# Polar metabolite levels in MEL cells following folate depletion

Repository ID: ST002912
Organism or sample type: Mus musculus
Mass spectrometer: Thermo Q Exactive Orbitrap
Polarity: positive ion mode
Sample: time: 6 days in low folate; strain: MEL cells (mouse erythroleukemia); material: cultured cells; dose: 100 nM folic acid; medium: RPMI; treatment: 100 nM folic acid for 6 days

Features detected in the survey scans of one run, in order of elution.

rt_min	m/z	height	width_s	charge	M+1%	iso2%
1.70	412.811	1.5e5	4	-	-	-
1.70	537.881	1.3e5	3	-	-	-
1.70	420.306	1.2e5	3	-	-	-
1.70	412.308	5.7e4	10	-	-	-
1.72	676.490	7.5e5	10	1	37	-
1.72	690.506	6.4e5	17	1	64	-
1.72	796.582	6.2e5	19	-	-	-
1.72	616.461	6.0e5	10	-	-	-
1.72	413.229	5.5e5	10	-	-	-
1.72	691.545	5.2e5	16	-	-	-
1.72	470.368	5.0e5	11	1	38	-
1.72	391.073	4.6e5	4	-	-	-
1.72	660.488	4.5e5	9	-	-	-
1.72	514.395	4.1e5	11	-	-	-
1.72	780.588	4.0e5	14	-	-	-
1.72	355.224	3.7e5	11	-	-	-
1.72	726.504	3.5e5	7	-	-	-
1.72	488.358	3.4e5	13	-	-	-
1.72	526.430	2.8e5	10	1	16	-
1.72	468.389	2.2e5	11	-	-	-
1.72	383.399	2.2e5	4	-	-	-
1.72	354.336	2.1e5	14	-	-	-
1.72	512.416	2.1e5	10	-	-	-
1.72	414.320	1.9e5	4	-	-	-
1.72	87.621	1.9e5	9	-	-	-
1.72	419.373	1.8e5	16	-	-	-
1.72	650.474	1.8e5	6	-	-	-
1.72	443.276	1.8e5	7	-	-	-
1.72	458.347	1.7e5	7	-	-	-
1.72	405.802	1.6e5	4	-	-	-
1.72	322.295	1.6e5	3	-	-	-
1.72	420.367	1.5e5	4	-	-	-
1.72	378.238	1.4e5	4	-	-	-
1.72	503.377	1.4e5	3	-	-	-
1.73	498.399	4.7e5	11	1	25	-
1.73	424.363	2.7e5	14	-	-	-
1.73	393.307	8.6e4	7	-	-	-
1.73	389.112	7.4e4	10	-	-	-
1.73	411.351	6.4e4	11	-	-	-
1.73	511.350	5.3e4	9	-	-	-
1.75	785.649	4.8e5	40	-	-	-
1.75	650.439	4.1e5	11	-	-	-
1.75	409.280	3.5e5	13	-	-	-
1.75	630.478	3.4e5	9	-	-	-
1.75	558.420	3.4e5	11	-	-	-
1.75	463.418	3.1e5	13	-	-	-
1.75	707.574	3.1e5	10	-	-	-
1.75	837.546	2.9e5	6	-	-	-
1.75	502.373	2.2e5	6	-	-	-
1.75	416.240	2.1e5	4	-	-	-
1.75	400.281	1.7e5	7	-	-	-
1.75	397.379	1.4e5	10	-	-	-
1.75	452.357	1.4e5	4	-	-	-
1.75	450.415	1.4e5	10	-	-	-
1.75	452.394	1.3e5	4	-	-	-
1.75	469.392	1.2e5	6	-	-	-
1.75	291.194	1.1e5	4	-	-	-
1.75	392.254	3.3e5	13	-	-	-
1.75	415.245	2.5e5	10	-	-	-
1.75	406.352	2.4e5	10	1	18	-
1.75	335.010	2.3e5	7	-	-	-
1.75	533.387	1.6e5	6	-	-	-
1.75	399.272	8.1e4	9	-	-	-
1.75	432.368	7.8e4	14	1	45	-
1.77	454.373	5.4e5	11	1	21	-
1.77	542.426	5.1e5	9	1	24	-
1.77	313.143	5.0e5	13	-	-	-
1.77	586.452	4.3e5	10	-	-	-
1.77	279.159	4.1e5	32	-	-	-
1.77	336.325	3.1e5	7	-	-	-
1.77	366.321	3.0e5	11	-	-	-
1.77	529.414	3.0e5	10	-	-	-
1.77	700.526	2.8e5	10	-	-	-
1.77	490.375	2.8e5	9	-	-	-
1.77	438.378	2.8e5	18	-	-	-
1.77	548.371	2.3e5	14	-	-	-
1.77	143.154	2.2e5	6	-	-	-
1.77	328.320	2.1e5	6	-	-	-
1.77	532.384	2.1e5	9	-	-	-
1.77	210.196	2.0e5	6	-	-	-
1.77	214.180	2.0e5	6	-	-	-
1.77	388.212	1.9e5	10	1	22	-
1.77	360.310	1.7e5	4	-	-	-
1.77	505.411	1.7e5	6	-	-	-
1.77	371.182	1.6e5	11	-	-	-
1.78	532.304	7.4e4	19	-	-	-
1.78	515.398	6.3e4	13	-	-	-
1.78	406.295	6.3e4	10	-	-	-
1.78	463.327	5.7e4	14	-	-	-
1.78	401.341	5.3e4	14	-	-	-
1.78	465.343	5.2e4	11	-	-	-
1.80	327.008	7.4e5	11	-	-	-
1.80	530.287	7.1e5	13	1	27	-
1.80	814.686	6.6e5	52	1	32	-
1.80	464.431	6.1e5	15	1	27	-
1.80	388.245	5.9e5	10	-	-	-
1.80	675.542	5.1e5	20	-	-	-
1.80	352.305	4.9e5	14	-	-	-
1.80	729.590	4.6e5	17	-	-	-
1.80	426.342	4.3e5	11	1	10	-
1.80	410.347	3.9e5	11	-	-	-
1.80	664.527	3.6e5	13	-	-	-
1.80	437.312	3.5e5	10	1	10	-
1.80	728.555	3.2e5	22	-	-	-
1.80	394.352	2.6e5	14	-	-	-
1.80	363.310	2.6e5	5	-	-	-
1.80	749.528	2.4e5	6	-	-	-
1.80	405.300	1.6e5	11	-	-	-
1.80	524.335	1.6e5	4	-	-	-
1.80	350.326	1.6e5	14	-	-	-
1.80	287.148	1.6e5	4	-	-	-
1.80	341.172	1.5e5	3	-	-	-
1.80	513.366	1.4e5	10	-	-	-
1.80	322.237	1.4e5	6	-	-	-
1.80	460.399	1.2e5	11	-	-	-
1.80	322.294	1.2e5	7	-	-	-
1.80	360.180	4.0e5	12	-	-	-
1.80	421.241	2.7e5	10	-	-	-
1.80	432.238	1.6e5	17	-	-	-
1.82	402.224	7.2e5	7	1	10	5
1.82	329.005	6.2e5	11	-	-	-
1.82	374.062	5.1e5	9	-	-	-
1.82	760.655	4.9e5	6	-	-	-
1.82	357.167	4.4e5	7	1	11	12
1.82	372.065	4.2e5	10	-	-	-
1.82	460.268	3.8e5	11	-	-	-
1.82	799.669	3.3e5	32	-	-	-
1.82	311.185	3.1e5	6	-	-	-
1.82	172.133	3.0e5	9	-	-	-
1.82	422.384	3.0e5	16	-	-	-
1.82	583.323	2.9e5	17	-	-	-
1.82	776.608	2.6e5	13	-	-	-
1.82	489.359	2.2e5	10	-	-	-
1.82	526.314	2.1e5	9	1	12	-
1.82	332.149	1.9e5	9	-	-	-
1.82	524.299	1.9e5	9	-	-	-
1.82	691.509	1.8e5	7	-	-	-
1.82	331.002	1.7e5	10	-	-	-
1.82	422.290	1.6e5	4	-	-	-
1.82	526.293	1.5e5	4	-	-	-
1.82	283.151	1.5e5	9	-	-	-
1.82	336.311	1.5e5	7	-	-	-
1.82	451.250	1.5e5	3	-	-	-
1.82	279.179	1.4e5	3	-	-	-
1.82	358.221	1.3e5	3	-	-	-
1.82	278.232	1.3e5	3	-	-	-
1.82	360.207	2.2e5	10	-	-	-
1.82	338.290	1.5e5	9	-	-	-
1.82	400.305	1.5e5	16	-	-	-
1.82	508.303	1.3e5	13	-	-	-
1.82	538.423	7.2e4	19	-	-	-
1.84	87.398	7.7e5	23	-	-	-
1.84	358.200	6.8e5	12	-	-	-
1.84	568.339	6.6e5	16	1	39	-
1.84	380.337	6.5e5	12	1	23	-
1.84	570.355	6.2e5	16	-	-	-
1.84	585.270	4.8e5	12	-	-	-
1.84	356.243	4.6e5	7	1	25	-
1.84	382.316	3.6e5	11	-	-	-
1.84	324.216	3.5e5	9	-	-	-
1.84	498.282	3.5e5	13	-	-	-
1.84	528.272	2.9e5	12	1	18	-
1.84	601.334	2.7e5	13	-	-	-
1.84	236.113	2.0e5	6	-	-	-
1.84	330.263	1.9e5	24	-	-	-
1.84	321.143	1.9e5	9	-	-	-
1.84	415.211	1.8e5	10	-	-	-
1.84	506.361	1.8e5	4	-	-	-
1.84	315.177	1.7e5	6	-	-	-
1.84	322.185	1.7e5	7	-	-	-
1.84	288.253	1.7e5	10	-	-	-
1.84	390.212	1.7e5	4	-	-	-
1.84	370.295	1.6e5	4	-	-	-
1.84	389.249	1.6e5	7	-	-	-
1.84	439.301	1.5e5	20	-	-	-
1.84	384.295	1.5e5	3	-	-	-
1.84	376.060	1.4e5	7	-	-	-
1.84	361.184	1.4e5	4	-	-	-
1.84	506.288	1.4e5	6	-	-	-
1.84	413.323	1.2e5	11	-	-	-
1.84	350.217	1.2e5	4	-	-	-
1.84	315.122	1.2e5	10	-	-	-
1.85	466.329	5.4e5	20	1	39	-
1.85	353.306	1.3e5	10	-	-	-
1.85	345.187	7.3e4	9	-	-	-
1.85	432.251	6.4e4	9	-	-	-
1.85	536.407	5.9e4	12	-	-	-
1.85	503.295	5.1e4	14	-	-	-
1.87	546.355	6.1e5	19	1	34	-
1.87	550.387	5.3e5	16	-	-	-
1.87	290.142	3.4e5	7	-	-	-
1.87	464.313	2.8e5	13	-	-	-
1.87	190.107	2.0e5	7	-	-	-
1.87	496.377	2.0e5	6	-	-	-
1.87	348.201	1.9e5	12	-	-	-
1.87	335.279	1.9e5	13	-	-	-
1.87	538.387	1.6e5	13	-	-	-
1.87	376.175	1.3e5	10	-	-	-
1.87	378.322	1.2e5	9	-	-	-
1.87	294.264	1.2e5	4	-	-	-
